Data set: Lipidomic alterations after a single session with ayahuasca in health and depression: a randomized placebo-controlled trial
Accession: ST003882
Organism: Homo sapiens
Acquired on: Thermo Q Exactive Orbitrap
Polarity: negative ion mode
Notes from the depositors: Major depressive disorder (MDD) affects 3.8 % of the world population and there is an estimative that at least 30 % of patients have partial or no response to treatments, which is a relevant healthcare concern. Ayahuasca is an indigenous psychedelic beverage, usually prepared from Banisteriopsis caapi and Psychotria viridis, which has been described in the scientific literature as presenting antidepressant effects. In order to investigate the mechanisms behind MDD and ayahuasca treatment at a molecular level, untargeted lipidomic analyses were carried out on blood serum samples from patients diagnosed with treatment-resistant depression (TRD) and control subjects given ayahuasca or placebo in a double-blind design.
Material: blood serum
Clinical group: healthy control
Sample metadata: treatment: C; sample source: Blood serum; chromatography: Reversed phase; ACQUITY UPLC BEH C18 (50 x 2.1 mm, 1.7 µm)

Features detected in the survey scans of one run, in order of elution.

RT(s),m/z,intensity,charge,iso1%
284,842.591,1.1e5,-,-
284,221.800,9.2e4,-,-
284,548.258,9.1e4,-,-
284,146.918,7.3e4,-,-
284,866.591,7.0e4,-,-
285,327.181,9.3e4,-,-
285,299.150,8.1e4,-,-
285,215.165,7.0e4,-,-
285,483.263,6.6e4,-,-
286,147.963,1.9e5,-,-
286,358.948,7.2e4,-,-
286,153.092,6.8e4,-,-
286,243.160,6.8e4,-,-
287,283.192,9.9e4,-,-
287,127.076,7.1e4,-,-
287,457.999,6.9e4,-,-
287,357.192,9.4e4,-,-
287,175.098,9.3e4,-,-
287,230.028,6.5e4,-,-
287,654.809,6.4e4,-,-
287,327.254,6.3e4,-,-
288,131.061,8.8e4,-,-
288,624.236,6.4e4,-,-
289,307.264,1.3e5,-,-
289,216.989,1.3e5,-,-
289,255.124,8.9e4,-,-
289,129.019,7.8e4,-,-
289,245.103,7.3e4,-,-
289,343.037,7.2e4,-,-
289,171.066,6.7e4,-,-
290,313.165,9.9e4,-,-
290,301.078,9.4e4,-,-
290,300.263,6.9e4,-,-
290,319.034,6.4e4,-,-
290,222.977,6.1e4,-,-
290,418.326,6.9e4,-,-
290,517.004,6.2e4,-,-
291,141.026,7.2e4,-,-
291,201.021,6.2e4,-,-
292,259.155,8.3e4,-,-
292,866.591,7.9e4,-,-
292,197.119,6.2e4,-,-
293,197.963,1.9e5,-,-
293,147.970,6.3e4,-,-
294,257.103,8.0e4,-,-
294,184.098,6.5e4,-,-
294,215.165,6.2e4,-,-
294,459.260,6.2e4,-,-
295,496.313,7.5e4,-,-
295,313.239,6.2e4,-,-
295,285.208,6.2e4,-,-
295,139.007,6.1e4,-,-
296,121.944,3.7e5,-,-
296,141.012,2.7e5,-,-
296,347.878,7.9e4,-,-
296,234.929,7.2e4,-,-
296,407.265,6.4e4,-,-
296,146.960,1.3e5,-,-
296,389.077,8.1e4,-,-
296,472.917,7.8e4,-,-
296,286.951,7.5e4,-,-
296,453.289,7.3e4,-,-
296,230.935,6.4e4,-,-
297,145.087,8.9e4,-,-
297,149.061,8.2e4,-,-
297,846.615,7.0e4,-,-
297,494.829,6.8e4,-,-
298,141.063,1.2e5,-,-
298,197.082,6.6e4,-,-
299,221.800,6.7e4,-,-
299,428.915,6.6e4,-,-
299,146.972,1.2e5,-,-
299,111.020,6.8e4,-,-
299,306.027,6.8e4,-,-
299,146.919,6.4e4,-,-
299,155.005,6.2e4,-,-
300,216.919,1.4e5,-,-
300,140.972,1.3e5,-,-
300,229.045,8.6e4,-,-
300,240.946,7.0e4,-,-
300,410.162,6.8e4,-,-
300,375.294,6.3e4,-,-
301,512.839,6.9e4,-,-
301,188.011,6.2e4,-,-
302,229.108,8.8e4,-,-
302,183.005,8.6e4,-,-
302,291.008,6.8e4,-,-
302,225.150,7.4e4,-,-
302,149.009,6.2e4,-,-
302,249.150,6.2e4,-,-
303,316.925,6.5e4,-,-
304,274.962,1.0e5,-,-
305,146.972,1.2e5,-,-
305,297.280,8.3e4,-,-
305,169.017,7.8e4,-,-
305,259.119,6.9e4,-,-
305,147.013,6.7e4,-,-
305,125.900,1.2e5,-,-
305,188.972,8.1e4,-,-
305,376.892,7.5e4,-,-
305,469.311,6.4e4,-,-
306,339.290,1.2e5,-,-
306,552.331,1.1e5,-,-
306,229.144,7.8e4,-,-
306,298.156,6.5e4,-,-
307,578.346,7.9e4,-,-
307,123.056,6.6e4,-,-
307,130.087,6.2e4,-,-
307,141.011,2.7e5,-,-
307,418.913,9.0e4,-,-
308,241.145,9.1e4,-,-
308,215.165,6.8e4,-,-
308,229.108,6.3e4,-,-
309,602.347,7.6e4,-,-
309,221.800,7.0e4,-,-
310,320.997,6.4e4,-,-
310,413.220,7.4e4,-,-
310,245.103,6.4e4,-,-
311,365.246,1.1e5,-,-
311,219.999,8.1e4,-,-
311,435.861,6.8e4,-,-
311,403.198,6.3e4,-,-
312,165.041,8.2e4,-,-
312,149.061,6.9e4,-,-
312,256.958,6.9e4,-,-
313,125.900,1.0e5,-,-
313,127.997,8.6e4,-,-
313,300.263,7.5e4,-,-
313,347.879,7.1e4,-,-
313,512.839,6.9e4,-,-
313,303.145,6.4e4,-,-
313,469.311,7.2e4,-,-
313,178.124,6.6e4,-,-
314,279.918,3.5e5,-,-
314,329.161,9.3e4,-,-
314,285.207,8.1e4,-,-
314,357.975,6.3e4,-,-
315,211.932,1.0e5,-,-
315,333.156,9.1e4,-,-
315,301.166,6.2e4,-,-
316,249.150,6.5e4,-,-
316,415.198,6.3e4,-,-
316,130.087,6.4e4,-,-
316,230.028,6.3e4,-,-
317,467.286,2.1e5,-,-
317,217.108,9.2e4,-,-
317,167.071,6.1e4,-,-
318,141.012,2.5e5,-,-
318,431.229,7.3e4,-,-
319,171.066,6.9e4,-,-
319,221.999,8.4e4,-,-
321,371.171,7.0e4,-,-
321,127.077,6.7e4,-,-
321,255.124,6.7e4,-,-
321,153.092,6.5e4,-,-
322,415.234,8.9e4,-,-
322,184.098,7.2e4,-,-
322,283.192,6.5e4,-,-
322,157.994,7.9e4,-,-
322,231.087,7.6e4,-,-
322,269.901,6.7e4,-,-
323,132.868,3.1e5,-,-
324,344.999,1.0e5,-,-
324,194.940,6.4e4,-,-
324,428.915,6.2e4,-,-
324,243.160,8.0e4,-,-
324,215.165,6.7e4,-,-
324,327.254,6.7e4,-,-
325,361.187,8.2e4,-,-
325,512.838,7.9e4,-,-
325,468.837,7.6e4,-,-
325,285.271,7.5e4,-,-
325,303.145,7.2e4,-,-
326,257.103,9.9e4,-,-
326,217.020,8.1e4,-,-
326,111.020,7.7e4,-,-
326,423.384,7.4e4,-,-
326,392.266,6.9e4,-,-
326,149.010,6.7e4,-,-
326,354.014,6.7e4,-,-
327,483.263,1.1e5,-,-
327,209.067,7.6e4,-,-
327,490.873,7.3e4,-,-
327,435.861,7.3e4,-,-
327,313.238,7.1e4,-,-
327,389.496,6.4e4,-,-
327,445.258,6.2e4,-,-
327,141.062,1.3e5,-,-
327,217.090,1.3e5,-,-
327,396.983,1.1e5,-,-
327,591.280,8.4e4,-,-
327,407.265,7.8e4,-,-
327,245.103,7.8e4,-,-
328,290.906,9.9e4,-,-
328,301.129,7.3e4,-,-
328,508.813,7.1e4,-,-
328,301.078,6.3e4,-,-
329,280.974,2.9e5,-,-
329,187.134,1.0e5,-,-
329,156.952,6.4e4,-,-
